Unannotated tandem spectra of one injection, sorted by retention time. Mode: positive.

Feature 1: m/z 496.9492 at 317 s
strong (>30%): 133.086 144.078 147.034 166.090 177.112
medium (5-30%): 131.069 134.086 135.103 138.032 160.047 174.073 182.058 221.136 284.136

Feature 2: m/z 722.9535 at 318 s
strong (>30%): 102.070 110.074 120.081 124.084 129.104 133.089 136.077 155.096 166.091 168.109 177.113 221.141 237.138 314.182

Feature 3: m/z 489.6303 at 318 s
strong (>30%): 102.069 133.088 155.102 177.114
medium (5-30%): 111.072 124.085 138.046 168.107 178.117 188.102 221.150 240.113 242.055 277.103

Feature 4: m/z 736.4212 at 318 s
strong (>30%): 120.082 129.103 136.077 166.088 172.117 212.105 217.139
medium (5-30%): 177.110 215.142 223.109 226.121 227.105 230.116 245.135

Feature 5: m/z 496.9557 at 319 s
strong (>30%): 102.069 133.088 146.096 177.113
medium (5-30%): 124.082 134.090 144.077 155.102 190.123 199.096 221.143 393.221 437.240 481.268

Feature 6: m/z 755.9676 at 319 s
strong (>30%): 133.089 144.080 166.093 177.117 221.144
medium (5-30%): 110.074 117.093 124.081 129.104 136.079 155.105 188.109 199.131 210.121

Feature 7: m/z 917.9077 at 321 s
strong (>30%): 129.104 172.117 217.139
medium (5-30%): 136.077 166.088 169.099 212.105 218.141 223.109 226.122 230.115 245.134 297.196 325.191

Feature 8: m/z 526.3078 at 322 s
strong (>30%): 133.088 144.078 166.091 177.113
medium (5-30%): 131.066 138.035 147.038 160.050 174.076 188.105 221.142 233.073 481.266 511.282

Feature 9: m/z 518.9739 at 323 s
strong (>30%): 102.068 133.085 177.112
medium (5-30%): 124.080 131.069 146.092 152.058 155.099 159.098 175.095 178.117 199.124 233.068 415.255

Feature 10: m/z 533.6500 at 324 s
strong (>30%): 102.066 133.086 144.077 177.112
medium (5-30%): 124.080 146.093 155.100 166.089 188.102 221.137 262.129 419.225 481.261 525.298

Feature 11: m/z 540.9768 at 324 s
strong (>30%): 102.068 133.086 144.076 177.112 188.102
medium (5-30%): 134.089 138.032 155.095 166.089 168.108 178.117 182.060 221.137 375.199

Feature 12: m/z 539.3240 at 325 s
strong (>30%): 102.068 133.085 166.090 177.113
medium (5-30%): 124.081 134.088 144.077 146.094 155.098 168.106 188.101 199.122 221.137 265.164

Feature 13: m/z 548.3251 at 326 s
strong (>30%): 133.085 166.089 177.111
medium (5-30%): 102.068 124.081 144.076 146.093 155.100 174.070 178.113 188.102 221.136 265.163 349.179

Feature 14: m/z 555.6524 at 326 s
strong (>30%): 133.087 144.077 166.088 177.112
medium (5-30%): 122.065 138.032 146.093 182.060 188.101 196.084 210.115 221.136 309.193 391.188

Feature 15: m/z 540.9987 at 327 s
strong (>30%): 102.067 124.080 133.085 144.075 146.094 177.111
medium (5-30%): 133.111 166.088 175.095 199.130 210.112 221.140 482.259 525.286

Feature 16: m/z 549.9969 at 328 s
strong (>30%): 102.068 124.081 133.086 177.112
medium (5-30%): 111.073 117.090 131.071 146.093 155.097 159.100 178.111 188.101 199.120 221.135

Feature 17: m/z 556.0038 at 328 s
strong (>30%): 102.068 133.085 177.112
medium (5-30%): 124.081 131.071 134.089 144.078 146.094 155.097 166.088 347.164 349.182 393.205 437.235

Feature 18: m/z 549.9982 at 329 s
strong (>30%): 102.068 124.081 133.085 155.097
medium (5-30%): 111.073 120.082 134.091 146.093 159.105 164.101 177.111 221.062 227.115 337.200

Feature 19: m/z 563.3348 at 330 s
strong (>30%): 102.067 124.080 133.086 146.093 177.112
medium (5-30%): 111.074 113.059 134.089 142.088 144.073 155.100 221.141 229.120
weak (<5%): 103.071

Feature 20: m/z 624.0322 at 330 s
strong (>30%): 622.029
medium (5-30%): 540.005
weak (<5%): 477.989 558.015

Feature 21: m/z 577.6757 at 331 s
strong (>30%): 102.069 124.079 133.086 177.114
medium (5-30%): 89.057 131.067 134.089 144.075 146.091 155.097 166.088 188.106 199.127 525.287

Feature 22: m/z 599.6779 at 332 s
strong (>30%): 133.085 144.076 166.088 177.112 188.104
medium (5-30%): 124.082 137.064 147.039 152.060 155.095 174.070 175.091 210.117 232.132

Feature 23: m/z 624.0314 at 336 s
strong (>30%): 622.028
medium (5-30%): 477.987 540.004
weak (<5%): 558.014

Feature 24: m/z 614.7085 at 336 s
strong (>30%): 102.067 133.085 144.077 146.092 155.099 188.103 221.136
medium (5-30%): 110.074 136.072 177.111 221.186 226.154 243.116 353.224

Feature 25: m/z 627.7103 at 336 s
strong (>30%): 124.081 133.086 144.075 155.097 177.112 624.032 625.041
medium (5-30%): 102.067 120.083 129.102 159.088 188.104 349.183 481.256

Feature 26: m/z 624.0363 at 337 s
strong (>30%): 622.029
medium (5-30%): 540.004
weak (<5%): 477.987

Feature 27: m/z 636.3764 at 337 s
strong (>30%): 102.069 131.065 133.086 144.075 155.097 166.088 177.112 188.104 221.135
medium (5-30%): 210.112 223.161 269.146 329.221 622.051

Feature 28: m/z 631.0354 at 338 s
strong (>30%): 102.069 133.085 177.111
medium (5-30%): 120.082 124.077 131.071 134.089 168.104 221.138 233.096 287.140 372.200 394.205 395.217

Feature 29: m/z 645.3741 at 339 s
strong (>30%): 120.079 133.086 155.097 177.111 190.112 221.139
medium (5-30%): 129.102 144.075 157.132 166.088 199.130 215.126 287.940 481.256

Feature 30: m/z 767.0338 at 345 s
strong (>30%): 110.070 120.081 129.101 136.077 166.085 181.106 185.164 199.108 209.103 230.114 253.115 256.128 318.167 465.233

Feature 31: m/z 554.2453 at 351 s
strong (>30%): 500.212 536.230 554.245
medium (5-30%): 102.069 129.101 136.052 177.079 181.074 194.118 205.035 252.147 312.988 314.963 509.260

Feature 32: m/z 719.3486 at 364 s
strong (>30%): 110.071 120.080 129.063 129.100 136.075 159.089
medium (5-30%): 130.067 166.085 172.080 231.121 240.146 249.119 408.241 622.298

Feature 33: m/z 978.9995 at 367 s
strong (>30%): 120.084 129.102 159.090 183.147 272.122
medium (5-30%): 130.105 136.074 215.139 275.206 301.151 341.209 392.131 566.253 816.426

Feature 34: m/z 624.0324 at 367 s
strong (>30%): 622.029
medium (5-30%): 477.988 540.005
weak (<5%): 558.016

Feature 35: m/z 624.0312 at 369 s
strong (>30%): 622.029
medium (5-30%): 477.988 540.005

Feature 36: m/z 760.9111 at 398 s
strong (>30%): 104.052 120.080 129.102 172.114 215.136 217.137 231.100 245.129 346.173
medium (5-30%): 187.144 203.103 216.094 266.162 465.246

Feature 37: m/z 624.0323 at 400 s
strong (>30%): 622.029
medium (5-30%): 540.005
weak (<5%): 477.988 558.015

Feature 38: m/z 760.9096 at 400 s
strong (>30%): 110.072 120.080 129.104 217.135 231.097 240.130
medium (5-30%): 172.115 187.143 215.135 217.086 243.136 245.072 245.134 622.024

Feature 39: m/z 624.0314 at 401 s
strong (>30%): 622.029
medium (5-30%): 540.004
weak (<5%): 477.989 558.015

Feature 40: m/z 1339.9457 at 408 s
strong (>30%): 110.068 120.082 129.103 136.075 187.072 189.123 226.155 284.124 684.612 842.115
medium (5-30%): 183.151 187.050 343.162 415.164

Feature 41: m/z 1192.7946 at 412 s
strong (>30%): 110.070 120.080 129.102 136.074 169.099 244.092 357.141 470.221 631.580
medium (5-30%): 186.121 199.068 201.124 684.860 722.669

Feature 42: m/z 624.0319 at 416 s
strong (>30%): 622.029
medium (5-30%): 477.988 540.005
weak (<5%): 558.015

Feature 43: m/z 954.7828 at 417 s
strong (>30%): 120.082 129.102 136.074 159.093 173.128 230.114 231.100 240.097 245.094 248.124 258.108 344.159 542.225 707.301

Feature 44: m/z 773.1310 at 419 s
strong (>30%): 110.072 116.069 120.082 129.102 159.090 245.093
medium (5-30%): 104.053 121.085 139.085 312.147 314.133 329.175 399.222 447.243

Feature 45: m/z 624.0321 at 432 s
strong (>30%): 622.029
medium (5-30%): 477.987 540.004 558.015

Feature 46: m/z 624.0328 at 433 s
strong (>30%): 622.029
medium (5-30%): 477.988 540.005
weak (<5%): 558.015

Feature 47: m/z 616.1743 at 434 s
strong (>30%): 557.161 616.174
medium (5-30%): 498.147 555.159 558.169 559.162 614.177
weak (<5%): 140.031 188.103 337.200 431.471 475.987 539.996 558.014

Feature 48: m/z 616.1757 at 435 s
strong (>30%): 557.161 616.175
medium (5-30%): 558.163 614.179
weak (<5%): 498.147 543.148 555.169 559.168

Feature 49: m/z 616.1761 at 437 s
strong (>30%): 557.162 616.176
medium (5-30%): 558.165 614.178
weak (<5%): 498.150 555.164 559.169

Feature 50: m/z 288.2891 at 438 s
strong (>30%): 288.290
medium (5-30%): 97.994 106.087 129.982 135.040 135.927 139.008 167.029 171.047 201.058 221.187 224.117 240.030 269.108

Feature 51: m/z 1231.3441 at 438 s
strong (>30%): 615.166 616.172 1231.348
medium (5-30%): 129.103 141.102 498.149 571.177 572.187 597.164 613.171 614.173 616.267 617.178 618.179

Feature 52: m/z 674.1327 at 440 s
strong (>30%): 616.174 617.177
medium (5-30%): 120.079 521.136 557.164 594.162 595.168 604.597 605.623 614.179 615.179 638.149 656.161 657.172

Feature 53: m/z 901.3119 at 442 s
strong (>30%): 616.175 617.171
medium (5-30%): 120.081 129.063 129.104 130.104 132.086 187.073 258.118 300.153 467.276 614.181 616.270 618.177

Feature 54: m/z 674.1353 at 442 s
strong (>30%): 616.176 617.185
medium (5-30%): 120.084 159.092 251.150 498.147 521.138 558.176 594.176 615.183 618.179 628.210 638.160 656.158

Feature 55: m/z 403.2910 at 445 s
strong (>30%): 403.291
medium (5-30%): 126.961 181.015 183.953 189.053 247.929 285.141 288.930 299.103 318.218 331.972 341.237 359.244 374.051

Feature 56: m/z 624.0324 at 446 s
strong (>30%): 622.029
medium (5-30%): 477.988 540.005
weak (<5%): 558.016

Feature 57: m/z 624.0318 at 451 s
strong (>30%): 622.029
medium (5-30%): 540.005
weak (<5%): 477.988

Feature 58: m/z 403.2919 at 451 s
strong (>30%): 403.291
medium (5-30%): 117.959 123.080 151.985 172.958 181.125 226.986 245.930 271.942 291.795 313.942 337.200 341.230 356.024

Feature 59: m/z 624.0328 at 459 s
strong (>30%): 622.029
medium (5-30%): 477.989 540.005
weak (<5%): 558.015

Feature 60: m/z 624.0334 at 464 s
strong (>30%): 622.029
medium (5-30%): 477.988 540.004
weak (<5%): 558.013

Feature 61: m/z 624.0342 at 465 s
strong (>30%): 622.029
medium (5-30%): 477.988 540.005

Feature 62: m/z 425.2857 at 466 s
strong (>30%): 215.088 425.282
medium (5-30%): 155.131 159.120 165.018 177.985 189.921 214.955 216.092 217.100 285.242 295.193 320.192 345.285

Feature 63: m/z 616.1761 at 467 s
strong (>30%): 557.165 616.176
medium (5-30%): 351.333 431.219 437.202 506.059 510.275 540.006 555.164 558.166 614.180
weak (<5%): 174.076 262.081 476.152

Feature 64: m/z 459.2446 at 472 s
strong (>30%): 459.244
medium (5-30%): 107.085 119.088 125.079 135.078 177.010 190.096 234.294 247.088 269.098 327.015 335.218 336.048 344.946

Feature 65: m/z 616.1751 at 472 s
strong (>30%): 557.161 558.174 616.176
medium (5-30%): 103.022 207.133 216.968 331.976 437.042 471.177 492.190 499.159 550.852 555.153 558.025

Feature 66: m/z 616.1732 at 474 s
strong (>30%): 557.160 616.176
medium (5-30%): 305.032 306.078 318.949 319.190 415.984 471.169 498.142 514.050 558.014 558.166 559.176 614.175

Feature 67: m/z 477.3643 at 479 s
strong (>30%): 250.176 477.366
medium (5-30%): 99.988 128.874 179.052 180.024 214.201 235.162 251.180 270.972 279.966 306.986 410.876 473.242

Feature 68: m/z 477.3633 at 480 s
strong (>30%): 250.177 477.364
medium (5-30%): 110.077 129.059 157.090 181.816 251.180 302.932 312.255 317.194 317.265 340.890 415.976 416.508

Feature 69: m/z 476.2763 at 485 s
strong (>30%): 107.088 166.159 215.935 216.965 233.893 246.061 249.192 279.876 304.269 335.255 338.213 359.250 382.351 436.984

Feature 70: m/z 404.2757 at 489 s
strong (>30%): 404.274
medium (5-30%): 115.964 121.969 189.040 207.067 213.991 247.929 268.821 319.159 320.164 320.879 341.228 367.148 374.162

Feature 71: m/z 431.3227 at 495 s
strong (>30%): 431.323
medium (5-30%): 121.104 133.065 136.920 173.026 265.044 283.897 312.197 318.001 360.252 371.185 412.109
weak (<5%): 242.070 272.880

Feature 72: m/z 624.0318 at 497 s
strong (>30%): 622.029
medium (5-30%): 540.005
weak (<5%): 477.989 558.014

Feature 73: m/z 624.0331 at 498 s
strong (>30%): 622.029
medium (5-30%): 477.988 540.005
weak (<5%): 558.015

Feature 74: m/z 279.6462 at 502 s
strong (>30%): 118.922 125.001 136.929 184.074
medium (5-30%): 97.965 110.974 148.039 149.017 162.947 166.061 180.955 206.058 216.979 240.094

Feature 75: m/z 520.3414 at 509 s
strong (>30%): 184.074
medium (5-30%): 104.108 125.000 185.076 520.340

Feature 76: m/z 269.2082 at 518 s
strong (>30%): 118.920 136.931 192.956
medium (5-30%): 52.989 102.929 119.081 138.935 140.919 152.078 154.942 165.133 172.949 210.966 228.978

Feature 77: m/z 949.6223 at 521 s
strong (>30%): 496.338
medium (5-30%): 104.107 184.073 478.328 497.342

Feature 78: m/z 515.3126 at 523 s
strong (>30%): 104.107 459.247
medium (5-30%): 146.982 313.273 460.250 478.327
weak (<5%): 184.072 415.219

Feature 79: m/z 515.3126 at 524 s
strong (>30%): 104.107 459.247
medium (5-30%): 146.981 184.072 313.273 460.249 478.327
weak (<5%): 162.947

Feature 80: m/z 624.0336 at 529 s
strong (>30%): 622.029
medium (5-30%): 477.989 540.005
weak (<5%): 558.015

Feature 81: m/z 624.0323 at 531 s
strong (>30%): 622.029
medium (5-30%): 540.005
weak (<5%): 477.988 558.015

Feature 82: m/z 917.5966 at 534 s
strong (>30%): 339.289 438.296 480.307
medium (5-30%): 266.284 284.292 340.291 419.257 420.284 439.297 462.297 463.296 481.310 482.259 482.310

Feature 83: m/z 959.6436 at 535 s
strong (>30%): 522.354 523.357
medium (5-30%): 104.107 184.073 480.342 504.343 524.359
weak (<5%): 438.296

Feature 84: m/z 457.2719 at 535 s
strong (>30%): 176.993 417.235
medium (5-30%): 136.928 146.005 179.089 194.999 210.965 228.976 252.918 266.278 290.930 364.972 418.236 451.213

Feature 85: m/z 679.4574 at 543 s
strong (>30%): 679.458
medium (5-30%): 184.071 232.951
weak (<5%): 107.094 166.105 194.980 212.105 216.072 227.207 267.076 268.983 294.194 487.961 562.987

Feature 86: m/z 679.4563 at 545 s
strong (>30%): 679.458
medium (5-30%): 104.108 111.116 166.095 179.968 184.071 251.021 415.688 449.403 503.236 549.122 569.628 622.026 676.521

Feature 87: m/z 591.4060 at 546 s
strong (>30%): 591.407
medium (5-30%): 184.072 228.251 302.983 311.232 320.251 335.076
weak (<5%): 102.070 206.967 210.190 230.114 242.067 363.186 490.318

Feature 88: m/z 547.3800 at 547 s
strong (>30%): 547.380
medium (5-30%): 184.073 365.299 459.218 502.255
weak (<5%): 105.076 115.962 233.091 307.118 365.342 441.216 477.245 503.265 510.127

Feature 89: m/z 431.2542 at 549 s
strong (>30%): 112.999 169.025
medium (5-30%): 113.959 135.128 142.939 142.994 167.013 170.027 184.077 193.070 209.082 287.169 337.264 339.083

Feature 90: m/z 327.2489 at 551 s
strong (>30%): 327.250
medium (5-30%): 66.976 91.053 100.077 109.105 117.070 128.062 152.063 154.945 209.071 267.184 267.265 285.279 325.270

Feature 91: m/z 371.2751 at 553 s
strong (>30%): 371.276
medium (5-30%): 101.060 109.104 136.925 166.159 173.924 205.001 212.053 221.071 245.138 246.872 264.988 281.944 311.956

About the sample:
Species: Homo sapiens
Instrument: maXis
Preparation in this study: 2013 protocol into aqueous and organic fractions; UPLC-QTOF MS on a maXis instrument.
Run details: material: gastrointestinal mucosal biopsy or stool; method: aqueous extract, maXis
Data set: Human dataset
Keywords: Human, Gastrointestinal tract
